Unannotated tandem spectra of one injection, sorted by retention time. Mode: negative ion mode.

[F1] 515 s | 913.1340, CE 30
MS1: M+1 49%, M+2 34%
{77.0025|19; 78.9177|81; 80.8945|20; 80.9157|100; 114.8601|21; 149.0203|19; 199.1317|19; 203.2055|20; 221.9796|22; 228.7822|18; 460.6642|22; 464.0597|24; 554.7557|22; 557.0685|21; 645.8867|22}

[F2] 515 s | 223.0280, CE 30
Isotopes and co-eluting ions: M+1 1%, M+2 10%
{210.2132|4; 223.0280|100}

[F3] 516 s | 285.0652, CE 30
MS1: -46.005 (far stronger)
{213.8651|57; 223.0282|100; 254.2292|13}

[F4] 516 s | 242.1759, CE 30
{105.0514|14; 146.9601|15; 174.9552|58; 196.9016|33; 202.7926|13; 224.0270|20; 225.1493|30; 226.0256|72; 242.1759|100}

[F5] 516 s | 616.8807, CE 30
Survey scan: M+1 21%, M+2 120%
{100.9325|87; 113.0516|37; 115.9199|100; 158.9744|60; 200.0063|43; 234.1372|37; 318.1499|38; 438.0716|39; 443.4778|43}

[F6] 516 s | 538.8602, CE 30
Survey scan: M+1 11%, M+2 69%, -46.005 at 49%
{64.0584|81; 64.0780|66; 125.8898|78; 138.0615|83; 178.7968|71; 323.8021|84; 402.6775|95; 462.2007|100}

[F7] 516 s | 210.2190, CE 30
{50.5572|43; 54.1312|41; 57.5671|38; 60.3762|42; 93.8478|43; 99.7502|48; 100.0136|42; 108.5248|41; 112.9845|100; 120.3532|46; 178.9100|81; 202.3512|43}

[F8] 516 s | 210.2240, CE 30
{60.9966|30; 93.0876|36; 112.9847|100; 167.1072|36; 178.9106|53}

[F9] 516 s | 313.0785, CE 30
{74.9897|6; 91.0210|100; 210.7848|5}

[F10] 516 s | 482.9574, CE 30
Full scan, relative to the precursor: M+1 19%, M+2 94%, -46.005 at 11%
{156.9724|25; 193.9474|20; 199.2324|22; 209.8228|21; 213.0639|100; 313.2116|21; 321.0325|24}

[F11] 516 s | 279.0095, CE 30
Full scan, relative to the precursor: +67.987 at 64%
{58.0235|5; 59.9359|5; 62.0117|6; 128.0091|100; 195.8240|6; 261.1995|5}

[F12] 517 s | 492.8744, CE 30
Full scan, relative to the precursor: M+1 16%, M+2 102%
{51.9374|15; 148.9184|16; 211.1027|23; 211.1116|77; 211.1244|100; 211.1457|18; 219.0125|15}

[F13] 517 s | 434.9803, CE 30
{80.0373|43; 100.1261|40; 134.1652|46; 211.1131|100; 391.2217|62}

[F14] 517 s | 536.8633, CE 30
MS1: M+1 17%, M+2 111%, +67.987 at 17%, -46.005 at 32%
{62.9892|82; 68.9438|69; 253.3154|91; 264.0621|72; 274.1326|100; 354.2826|91; 381.0470|100; 444.9783|87; 468.7620|92; 522.4127|88}

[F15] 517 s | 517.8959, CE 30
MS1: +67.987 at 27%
{61.9873|100; 151.1942|54; 171.9113|59; 206.8367|71; 225.1391|47; 317.2672|60; 352.9804|53; 475.1521|59; 478.0233|58; 495.9646|57}

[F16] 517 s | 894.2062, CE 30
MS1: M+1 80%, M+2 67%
{176.8677|87; 278.2478|100; 299.3152|79; 377.0861|80; 420.4723|77}

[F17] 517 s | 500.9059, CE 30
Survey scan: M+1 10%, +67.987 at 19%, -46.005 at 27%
{65.9350|10; 74.0174|10; 106.0206|10; 140.0395|10; 205.8625|10; 211.2111|31; 211.2231|100; 229.1842|10; 243.0395|10; 270.9122|10; 350.8106|11; 355.3120|12; 371.6992|10}

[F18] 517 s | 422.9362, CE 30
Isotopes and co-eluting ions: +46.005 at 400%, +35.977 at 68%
{64.0836|58; 73.0955|61; 182.1172|84; 211.1854|60; 211.2109|100; 298.6787|66}

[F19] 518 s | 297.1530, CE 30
{82.8861|2; 95.1124|2; 149.0088|8; 209.7840|2; 264.9843|7; 268.0860|2; 281.0159|14; 297.1528|100}

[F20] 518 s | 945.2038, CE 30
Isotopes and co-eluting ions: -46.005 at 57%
{68.9947|45; 85.9624|9; 92.1229|10; 112.9845|100; 252.8657|11; 576.4111|11; 742.6964|11; 750.0290|11; 782.0878|12}

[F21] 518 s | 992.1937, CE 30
{100.9326|41; 101.9328|11; 112.9521|9; 115.9197|67; 149.0091|11; 158.9747|25; 161.8937|13; 183.2028|9; 210.9784|100; 241.9227|10; 285.7947|11; 297.0167|9; 314.0991|11; 317.2773|10; 322.9110|11; 322.9370|10; 603.9971|10; 704.8535|10}

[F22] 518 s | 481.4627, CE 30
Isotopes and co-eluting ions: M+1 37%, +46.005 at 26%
{55.9933|8; 59.0127|35; 81.1005|8; 108.9687|8; 210.7545|100; 417.1541|8; 448.8631|9; 451.4517|24; 481.4625|30}

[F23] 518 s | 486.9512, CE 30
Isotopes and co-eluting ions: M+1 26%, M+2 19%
{123.0458|10; 146.0850|11; 211.1569|100; 387.6786|12}

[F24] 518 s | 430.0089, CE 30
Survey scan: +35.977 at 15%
{51.9332|15; 75.1095|14; 80.9780|13; 88.8934|15; 107.8703|17; 128.0091|100; 190.2182|18; 203.9274|14; 211.1293|12; 211.1593|30; 266.7440|19; 271.8568|16; 288.1875|17; 292.9781|14; 360.2186|19}

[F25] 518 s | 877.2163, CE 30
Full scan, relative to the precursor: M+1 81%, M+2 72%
{74.9897|5; 91.0210|59; 149.0087|11; 165.0401|51; 223.0280|100; 239.0593|8; 297.0473|7}

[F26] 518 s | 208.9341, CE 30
{76.8927|11; 84.0626|13; 149.0086|100}

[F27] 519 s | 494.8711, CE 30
{53.0590|9; 58.9088|8; 59.0127|11; 94.0402|10; 105.8936|9; 162.0498|11; 210.2216|100; 210.2345|58; 210.9557|10; 361.1954|10; 491.8647|10}

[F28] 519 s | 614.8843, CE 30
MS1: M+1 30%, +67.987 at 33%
{54.9286|24; 134.8497|26; 158.1658|26; 210.1994|48; 210.2213|100; 210.2480|27; 264.1116|30; 341.0313|28; 413.1588|28; 498.3305|28; 600.9569|32}

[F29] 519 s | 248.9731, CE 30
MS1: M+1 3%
{210.7868|1; 248.9731|100}

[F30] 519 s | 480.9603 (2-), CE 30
{70.1218|14; 84.8158|13; 90.5359|13; 91.3656|13; 108.7412|14; 111.8699|15; 119.8441|14; 216.6309|14; 302.6015|100; 350.3201|15; 451.4507|17; 499.8996|14; 701.4880|16; 701.5513|21}

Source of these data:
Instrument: Thermo Q Exactive HF-X Orbitrap
Preparation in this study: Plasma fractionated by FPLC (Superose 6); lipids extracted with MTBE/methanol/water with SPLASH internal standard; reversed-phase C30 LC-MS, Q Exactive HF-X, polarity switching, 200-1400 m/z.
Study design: Lipidomics of plasma lipoprotein fractions separated by size exclusion chromatography from transgenic mice carrying human PNPLA3 I148M or wild-type PNPLA3. The aim is to compare triglyceride abundance across VLDL fractions to assess VLDL secretion differences.
Run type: pooled QC
Method: reversed phase C30, polarity switching
Sample: chromatography: Reversed phase; Thermo Accucore C30 (150 x 2.1 mm, 2.6 µm); sec fraction: QC Pool
Title: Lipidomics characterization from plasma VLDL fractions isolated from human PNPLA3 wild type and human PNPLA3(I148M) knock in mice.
